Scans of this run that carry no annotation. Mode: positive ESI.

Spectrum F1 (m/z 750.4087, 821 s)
387.208:4 693.347:12 694.349:4 695.355:6 709.379:100 710.385:43 711.378:52 712.383:16

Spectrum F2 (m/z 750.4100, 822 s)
693.346:6 695.354:7 709.381:100 710.387:38 711.382:41 712.386:15

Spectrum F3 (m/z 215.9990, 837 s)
87.978:26 122.055:12 145.966:14 147.090:10 172.990:8 173.986:100 174.946:10 174.992:8 177.109:10 190.085:18 192.003:11 200.029:12

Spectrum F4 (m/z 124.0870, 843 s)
107.064:2 124.087:100

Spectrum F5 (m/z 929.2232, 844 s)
132.987:3 167.054:4 225.040:4 227.030:3 268.973:5 285.007:9 299.059:13 300.070:9 317.865:3 356.075:9 357.060:3 359.032:4 361.027:4 361.188:3 371.060:4 371.101:7 372.102:18 375.093:5 412.976:3 430.086:7 445.126:8 446.127:7 447.120:4 503.109:4 504.107:4 519.145:3 927.263:4 929.233:100

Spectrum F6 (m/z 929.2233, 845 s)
149.040:6 169.030:12 191.004:8 208.036:10 225.065:12 227.028:7 266.993:10 268.993:8 286.005:21 287.882:10 298.076:7 299.062:27 299.128:9 301.058:14 355.070:23 356.071:14 360.027:12 371.100:20 413.172:8 440.238:6 447.122:10 521.121:9 577.927:7 667.781:8 667.844:11 802.026:8 926.645:7 929.218:100

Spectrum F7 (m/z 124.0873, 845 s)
105.953:1 124.087:100

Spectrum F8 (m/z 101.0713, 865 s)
100.112:11 101.035:14 101.069:100

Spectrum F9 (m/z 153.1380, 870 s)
112.071:11 153.139:100

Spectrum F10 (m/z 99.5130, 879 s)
88.006:21 93.000:4 97.010:100 98.008:14

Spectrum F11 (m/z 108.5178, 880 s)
85.052:10 87.005:15 91.007:22 93.969:16 95.958:8 97.013:25 98.014:100 98.950:11 107.017:30

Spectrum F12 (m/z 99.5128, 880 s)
79.000:5 88.005:79 89.002:14 97.011:100 97.100:7 98.008:30

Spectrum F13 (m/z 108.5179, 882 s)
77.003:19 78.001:18 80.934:15 87.005:100 88.006:18 90.903:23 96.010:85 97.021:8 98.015:24 98.953:13 100.092:6 100.946:19 105.039:18 106.034:18 107.013:18

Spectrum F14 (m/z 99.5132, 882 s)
79.001:14 87.006:47 88.005:17 89.003:8 96.013:32 97.010:100 98.008:27

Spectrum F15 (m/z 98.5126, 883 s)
86.009:6 87.005:100 88.954:4 90.008:7 90.947:6 95.012:7 96.011:35 97.009:16

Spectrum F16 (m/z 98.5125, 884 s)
78.001:9 87.005:98 87.114:5 88.006:9 88.025:13 90.944:8 95.011:13 96.009:100 97.010:9

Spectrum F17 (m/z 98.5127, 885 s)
78.001:7 86.946:6 87.005:100 88.008:19 90.988:6 92.951:5 96.009:96 97.009:5

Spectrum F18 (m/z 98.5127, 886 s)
78.001:5 86.007:5 87.006:100 88.013:6 88.022:6 89.941:6 90.949:11 95.014:7 96.011:73 97.010:14

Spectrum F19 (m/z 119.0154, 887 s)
94.943:50 101.985:69 107.941:69 108.012:100 108.041:94 112.969:72 113.965:59 116.028:100 117.027:66 119.014:91

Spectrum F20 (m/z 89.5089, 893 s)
78.000:9 86.007:9 87.005:100

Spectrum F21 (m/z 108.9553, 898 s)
78.002:26 79.002:12 81.938:6 86.008:22 86.947:6 87.006:100 89.944:9 90.009:5 90.949:49 91.949:11 96.010:53 97.015:17 99.013:17 99.948:80 100.944:5 101.959:9

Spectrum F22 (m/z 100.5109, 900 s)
78.002:7 87.006:100 88.007:15 90.947:15 91.952:6 96.011:18 97.010:8 98.008:12

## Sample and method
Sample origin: Citrus sinensis
MS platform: maXis 4G
Extract: ethanol (100%)
Material: leaf
Title: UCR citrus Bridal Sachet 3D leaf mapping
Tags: citrus, orange, HLB, greening, leaf
